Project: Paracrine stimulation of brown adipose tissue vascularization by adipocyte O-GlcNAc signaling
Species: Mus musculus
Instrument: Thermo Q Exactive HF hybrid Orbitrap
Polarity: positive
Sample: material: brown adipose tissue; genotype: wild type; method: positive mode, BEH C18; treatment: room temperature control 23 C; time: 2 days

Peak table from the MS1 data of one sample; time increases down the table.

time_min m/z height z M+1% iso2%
0.70 280.139 5.1e6 1 10 -
0.71 118.086 1.5e8 1 0 -
0.71 150.059 1.2e7 - - -
0.72 182.082 6.3e7 1 10 1
0.72 133.032 8.5e6 1 12 9
0.72 104.107 1.2e7 - - -
0.72 165.055 1.0e7 1 11 -
0.72 136.076 8.6e6 1 8 -
0.73 133.032 1.8e7 1 6 4
0.74 123.055 4.3e7 1 0 -
0.75 150.059 6.4e7 1 6 5
0.78 141.959 6.0e6 1 4 17
0.79 137.046 4.6e7 - - -
0.80 150.059 2.7e7 - - -
0.83 172.977 1.4e7 1 5 1
0.85 153.041 1.1e7 - - -
0.88 123.055 3.4e7 - - -
0.88 153.041 9.9e6 - - -
0.90 98.984 1.6e8 1 0 1
0.91 109.029 7.5e6 1 8 -
0.92 98.984 2.2e8 1 0 1
0.92 207.006 8.0e6 1 7 1
0.92 225.016 5.8e6 1 8 1
0.92 127.039 5.4e6 1 7 -
0.93 196.961 2.1e7 - - -
0.93 243.027 1.4e7 1 6 2
0.93 261.037 9.6e6 1 7 2
0.94 123.055 3.3e7 - - -
0.94 98.984 1.7e8 - - -
0.94 118.086 1.5e7 - - -
0.95 348.070 8.1e6 1 11 1
0.96 98.984 2.1e8 - - -
0.97 123.055 4.8e7 1 8 -
0.97 169.036 7.3e6 1 6 -
0.98 153.041 1.4e7 - - -
0.99 123.055 5.6e7 1 7 -
0.99 150.059 1.7e7 - - -
1.01 137.046 4.1e7 - - -
1.01 113.000 5.3e6 1 1 -
1.09 153.041 1.8e7 - - -
1.14 153.041 3.9e7 1 0 -
1.23 113.035 5.6e6 1 5 2
1.24 182.081 3.0e7 1 10 1
1.24 172.977 1.2e7 - - -
1.24 98.984 9.2e6 - - -
1.25 132.102 2.5e7 - - -
1.25 130.050 9.1e6 1 6 1
1.28 86.096 9.2e6 - - -
1.29 132.102 6.0e7 - - -
1.30 98.984 7.4e6 - - -
1.31 86.097 1.4e7 - - -
1.32 132.102 6.6e7 - - -
1.34 98.984 6.8e6 - - -
1.38 172.977 1.1e7 - - -
1.38 141.959 5.3e6 - - -
1.38 307.083 7.1e7 2 25 -
1.38 135.121 5.9e6 - - -
1.38 308.081 5.6e6 2 22 -
1.41 86.097 2.0e7 - - -
1.42 135.121 2.8e7 - - -
1.43 86.097 1.8e7 - - -
1.45 135.121 3.9e7 1 6 -
1.45 89.115 6.6e6 1 5 -
1.47 132.102 1.6e8 1 7 -
1.47 86.097 2.7e7 1 6 -
1.47 137.046 6.7e6 - - -
1.47 89.115 6.2e6 1 6 -
1.49 86.097 2.5e7 1 6 -
1.51 86.097 2.5e7 - - -
1.51 137.046 9.6e6 - - -
1.53 132.102 1.3e8 1 7 -
1.53 135.121 2.7e7 - - -
1.57 137.046 1.4e7 - - -
1.59 135.121 2.9e7 - - -
1.60 349.054 2.5e7 1 11 1
1.61 137.046 1.5e7 - - -
1.62 135.121 3.3e7 - - -
1.64 172.977 9.9e6 - - -
1.65 135.121 3.3e7 - - -
1.66 86.096 1.7e7 - - -
1.67 89.115 5.4e6 - - -
1.68 132.102 1.1e8 - - -
1.69 86.096 1.7e7 - - -
1.71 141.959 5.1e6 - - -
1.75 141.959 5.6e6 - - -
1.83 141.959 5.7e6 - - -
1.85 137.046 2.6e7 1 6 -
1.85 269.088 9.0e6 1 11 1
1.85 141.959 6.2e6 - - -
1.89 141.959 5.5e6 - - -
1.91 172.977 1.1e7 - - -
2.00 141.959 5.1e6 - - -
2.47 163.977 6.1e6 - - -
2.55 172.977 8.8e6 - - -
2.55 141.959 5.7e6 - - -
2.60 128.108 2.9e7 - - -
2.61 120.081 7.8e7 1 13 -
2.61 174.113 8.8e6 - - -
2.62 175.116 1.3e8 - - -
2.62 167.090 3.5e7 - - -
2.62 103.054 6.4e6 - - -
2.64 120.081 9.8e7 1 0 -
2.65 166.086 3.3e8 1 0 -
2.65 175.116 1.6e8 1 0 -
2.65 174.113 1.3e7 - - -
2.66 120.081 1.2e8 1 0 -
2.66 128.108 4.3e7 1 0 -
2.66 167.090 3.4e7 1 0 1
2.66 103.054 8.1e6 1 9 -
2.67 121.084 1.0e7 - - -
2.81 141.959 5.2e6 - - -
3.03 141.959 5.3e6 - - -
3.04 220.118 4.2e7 1 10 1
3.04 163.977 9.9e6 - - -
3.07 163.977 9.5e6 - - -
3.11 247.129 2.2e7 1 11 1
3.21 163.977 1.1e7 - - -
3.25 210.128 2.5e8 1 13 1
3.25 192.096 7.7e7 1 7 6
3.25 193.102 3.4e7 1 15 1
3.25 209.123 2.0e7 1 7 12
3.25 191.090 1.9e7 1 3 2
3.28 205.097 9.6e7 1 13 1
3.28 188.071 5.8e7 1 12 1
3.28 163.977 1.2e7 1 4 -
3.28 141.959 5.8e6 - - -
3.28 172.977 5.3e6 - - -
3.31 141.959 5.6e6 - - -
3.49 281.113 6.1e6 1 15 -
3.63 114.092 6.5e6 1 7 -
3.64 163.977 1.1e7 - - -
3.64 141.959 5.0e6 - - -
3.69 163.977 1.1e7 - - -
3.73 163.977 1.1e7 - - -
3.78 163.977 1.1e7 - - -
4.03 163.977 1.2e7 - - -
4.31 457.266 7.8e6 1 23 3
4.33 149.024 5.1e6 - - -
4.35 377.145 5.2e6 1 18 -
4.38 149.024 5.9e6 1 9 1
4.45 163.977 1.1e7 - - -
4.73 163.977 1.1e7 - - -
4.88 163.977 9.8e6 - - -
5.37 109.101 1.0e8 1 2 -
5.37 167.104 4.8e7 1 9 -
5.37 127.112 1.9e7 1 9 -
5.37 110.105 9.6e6 1 4 -
5.37 145.122 8.0e6 1 9 -
5.52 163.977 8.0e6 - - -
5.55 218.212 6.7e6 1 14 -
5.68 163.977 8.2e6 - - -
5.71 163.061 8.9e6 1 5 7
6.09 163.977 6.3e6 - - -
6.14 139.112 1.2e7 1 11 -
6.32 264.232 8.5e6 1 18 2
6.49 183.136 1.7e7 1 10 -
6.51 163.977 5.2e6 - - -
6.54 84.960 5.0e6 - - -
6.75 246.243 9.6e6 1 16 -
6.78 135.081 6.2e6 1 10 -
6.78 84.960 5.5e6 - - -
6.83 261.110 5.3e6 1 14 -
6.87 84.960 5.3e6 - - -
6.88 84.960 5.4e6 - - -
6.95 84.960 5.5e6 - - -
6.97 84.960 5.4e6 - - -
7.04 84.960 5.3e6 - - -
7.10 158.154 7.4e6 1 10 -
7.20 228.196 1.2e7 1 14 1
7.20 84.960 5.8e6 - - -
7.24 73.065 5.6e6 - - -
7.28 84.960 5.4e6 - - -
7.35 135.080 1.9e7 1 10 -
7.36 387.180 7.4e7 1 25 3
7.36 404.206 4.0e7 1 25 3
7.36 409.162 2.0e7 1 25 3
7.36 432.238 6.7e6 1 24 4
7.36 267.123 5.1e6 1 16 -
7.54 84.960 6.3e6 - - -
7.56 274.274 5.4e8 1 18 1
7.57 141.959 5.4e6 - - -
7.58 318.301 1.8e7 1 21 -
7.60 311.185 9.8e6 1 18 -
7.60 272.259 5.5e6 1 17 -
7.62 84.960 5.6e6 - - -
7.66 230.248 1.6e7 1 15 1
7.72 186.222 1.2e7 1 13 1
7.74 272.258 5.4e7 1 18 1
7.75 195.102 1.2e7 1 12 -
7.79 84.960 5.9e6 - - -
7.80 258.243 4.5e7 1 16 1
7.84 84.960 6.1e6 - - -
7.88 149.096 1.4e7 1 11 -
7.89 415.211 6.5e7 1 27 4
7.89 432.238 3.8e7 1 26 4
7.89 437.193 1.9e7 1 27 4
7.89 460.270 6.4e6 1 28 4
7.90 172.170 1.2e7 1 11 -
7.98 228.196 9.7e6 1 13 -
7.99 84.960 6.1e6 1 2 -
8.02 141.959 5.0e6 - - -
8.09 279.102 2.7e7 1 18 1
8.09 325.143 1.3e7 1 22 2
8.09 347.125 1.2e7 1 22 2
8.09 415.212 7.0e6 1 26 3
8.11 73.065 5.2e6 - - -
8.11 141.959 5.1e6 - - -
8.12 84.960 6.7e6 - - -
8.14 303.309 5.9e6 1 9 -
8.15 318.242 6.5e8 1 20 2
8.15 340.224 9.6e7 1 19 2
8.15 317.239 9.6e6 - - -
8.15 635.477 8.2e6 1 40 10
8.15 363.300 6.7e6 1 23 -
8.15 73.065 5.6e6 - - -
8.15 79.559 5.3e6 - - -
8.24 241.177 1.2e7 1 13 -
8.24 183.136 6.9e6 1 10 -
8.26 116.986 5.0e6 - - -
8.29 235.169 1.7e7 1 17 1
8.29 84.960 6.3e6 - - -
8.30 277.180 6.8e6 1 17 -
8.33 186.185 6.2e6 1 12 -
8.35 296.222 7.1e6 1 17 -
8.35 249.185 6.1e6 1 17 -
8.43 163.075 2.6e7 1 11 -
8.43 365.136 1.8e7 1 22 2
8.43 343.154 1.0e7 1 23 2
8.46 191.086 6.6e6 1 16 -
8.46 84.960 6.3e6 - - -
8.47 73.065 7.7e6 - - -
8.53 337.235 3.7e7 1 20 2
8.53 332.279 3.3e7 1 19 1
8.53 315.253 2.5e7 1 19 1
8.53 279.232 2.2e7 1 19 1
8.53 297.242 1.9e7 1 19 1
8.54 73.065 8.9e6 - - -
8.55 149.024 2.7e7 - - -
8.56 116.986 5.5e6 - - -
8.57 330.337 1.8e7 1 22 2
8.60 149.024 5.8e7 1 12 1
8.60 279.159 9.0e7 1 18 1
8.60 301.141 4.6e7 1 18 1
8.60 205.086 1.9e7 1 13 -
8.60 73.065 9.3e6 - - -
8.60 116.986 5.9e6 - - -
8.60 229.141 5.8e6 - - -
8.60 424.342 5.4e6 1 27 -
8.61 149.024 7.4e7 1 10 1
8.61 280.263 9.3e6 1 19 -
8.62 84.960 6.7e6 - - -
8.62 141.959 5.1e6 - - -
8.63 87.081 8.0e6 - - -
8.67 200.201 3.6e7 1 13 -
8.67 222.183 5.8e6 1 12 -
8.69 296.258 2.1e7 1 19 2
8.72 73.065 1.0e7 - - -
8.72 84.960 6.7e6 - - -
8.73 318.240 1.0e7 1 19 2
8.75 280.263 1.0e7 1 19 2
8.77 301.216 1.1e7 1 21 -
8.79 73.065 1.1e7 - - -
8.83 87.081 1.4e7 - - -
8.84 116.986 5.5e6 1 3 -
8.85 319.224 1.5e7 1 20 2
8.85 229.141 5.9e6 - - -
8.86 279.232 6.4e7 1 20 2
8.86 295.226 6.3e6 1 18 -
8.86 75.044 5.5e6 - - -
8.87 73.065 1.3e7 - - -
8.87 358.368 8.5e6 1 22 2
8.88 309.203 8.2e6 1 17 -
8.88 199.169 7.5e6 1 13 -
8.90 73.065 1.3e7 - - -
8.90 116.986 5.5e6 - - -
8.94 87.081 1.5e7 - - -
8.94 75.044 5.9e6 - - -
8.97 73.065 1.5e7 - - -
8.99 303.232 3.6e7 1 22 2
8.99 343.224 1.2e7 1 23 2
9.00 116.986 5.8e6 - - -
9.02 73.065 1.5e7 - - -
9.02 298.274 5.9e6 1 20 -
9.03 87.081 1.9e7 - - -
9.03 280.263 5.3e6 1 20 -
9.03 320.256 5.3e6 1 19 -
9.04 73.065 1.7e7 - - -
9.08 75.044 7.0e6 - - -
9.09 468.309 1.4e7 1 23 3
9.10 542.325 8.9e6 1 30 5
9.12 500.278 1.5e7 1 28 4
9.12 518.325 8.7e6 1 29 5
9.13 229.141 7.8e6 - - -
9.14 84.960 6.9e6 1 2 -
9.15 116.986 5.7e6 - - -
9.16 252.232 1.4e7 1 17 -
9.16 274.214 5.2e6 1 17 -
9.18 87.081 2.4e7 - - -
9.19 494.325 2.9e7 1 25 4
9.19 516.307 7.5e6 1 26 3
9.19 266.639 6.0e6 2 26 -
9.21 568.340 1.3e7 1 33 -
9.22 452.277 1.4e7 1 22 3
9.23 544.341 1.5e7 1 31 4
9.24 520.340 1.8e8 1 29 5
9.24 526.293 4.9e7 1 32 5
9.24 228.232 3.1e7 1 15 1
9.24 279.647 1.9e7 2 28 -
9.24 542.323 1.4e7 1 31 5
9.24 287.633 7.3e6 2 26 -
9.24 282.623 5.6e6 2 31 -
9.25 172.133 9.7e6 1 9 2
9.26 502.294 2.9e7 1 27 4
9.27 478.293 3.3e7 1 26 4
9.29 303.647 1.3e7 2 28 -
9.29 75.044 8.5e6 - - -
9.29 590.322 8.1e6 1 32 -
9.30 568.340 6.7e7 1 33 7
9.31 282.623 1.6e7 2 28 -
9.31 290.610 6.5e6 2 32 -
9.31 526.293 2.1e8 1 30 5
9.31 544.341 6.1e7 1 32 6
9.31 87.081 2.8e7 - - -
9.31 548.276 1.1e7 1 34 14
9.31 75.044 8.6e6 - - -
9.33 520.340 4.6e8 1 28 5
9.33 502.294 6.5e7 1 28 4
9.33 172.133 6.4e6 1 12 -
9.34 542.323 2.4e7 1 30 -
9.34 279.647 1.7e7 2 27 -
9.34 1039.674 1.2e7 1 57 21
9.34 287.633 9.0e6 2 27 -
9.34 539.314 5.2e6 2 53 -
9.35 254.248 8.0e7 1 17 1
9.36 478.293 1.2e8 1 26 4
9.36 500.275 8.4e6 1 26 -
9.37 87.081 3.2e7 - - -
9.37 73.065 2.3e7 - - -
9.37 278.248 1.4e7 1 20 -
9.37 258.624 1.1e7 2 22 -
9.38 75.044 9.8e6 - - -
9.38 101.096 7.7e6 - - -
9.39 229.141 9.1e6 - - -
9.39 325.235 5.3e6 1 16 -
9.39 116.986 5.0e6 - - -
9.39 87.081 3.1e7 - - -
9.39 276.230 1.1e7 1 18 2
9.41 496.340 4.9e7 1 26 4
9.41 87.081 2.9e7 - - -
9.41 518.323 8.1e6 1 24 -
9.41 267.647 7.3e6 2 28 -
9.41 570.356 5.1e6 1 31 -
9.43 528.309 6.2e6 1 31 -
9.45 73.065 2.3e7 - - -
9.45 84.960 6.4e6 - - -
9.45 141.959 5.9e6 1 3 -
9.46 75.044 9.5e6 - - -
9.46 242.248 7.0e6 1 16 -
9.47 87.081 3.3e7 - - -
9.47 546.356 1.5e7 1 30 5
9.47 229.141 1.1e7 - - -
9.47 101.096 9.0e6 - - -
9.49 522.356 4.0e7 1 27 4
9.50 496.340 2.5e8 1 27 4
9.50 518.322 2.4e7 1 26 4
9.50 267.647 9.9e6 2 28 -
9.50 991.673 8.9e6 1 57 17
9.50 276.652 6.7e6 2 24 -
9.50 515.314 5.5e6 2 54 -
9.51 480.309 6.3e6 1 23 -
9.53 280.263 6.4e8 1 20 2
9.53 263.237 3.3e7 1 21 2
9.53 454.293 3.2e7 1 24 3
9.53 245.226 5.7e6 1 23 -
9.54 302.245 2.0e8 1 19 2
9.54 87.081 3.6e7 - - -
9.54 559.520 2.8e7 1 37 9
9.54 70.065 5.4e6 - - -
9.55 268.263 8.6e6 1 17 -
9.56 73.065 2.4e7 - - -
9.57 522.356 1.4e8 1 29 5
9.57 280.655 1.2e7 2 29 -
9.57 288.641 9.1e6 2 31 -
9.58 303.232 9.3e6 1 20 -
9.59 87.081 3.9e7 - - -
9.59 325.214 5.1e6 1 18 -
9.60 480.309 7.0e7 1 25 3
9.60 544.338 2.4e7 1 29 5
9.60 355.284 1.0e7 1 21 -
9.60 372.311 1.0e7 1 25 -
9.60 502.291 6.1e6 1 28 4
9.60 377.266 1.8e7 1 23 3
9.61 279.232 2.6e7 1 19 -
9.61 301.214 1.1e7 1 19 1
9.61 333.151 1.0e7 1 18 47
9.61 296.258 6.8e6 1 19 -
9.61 317.179 6.7e6 1 19 3
9.62 150.113 5.8e6 - - -
9.64 75.044 1.2e7 - - -
9.64 480.345 1.0e7 1 27 -
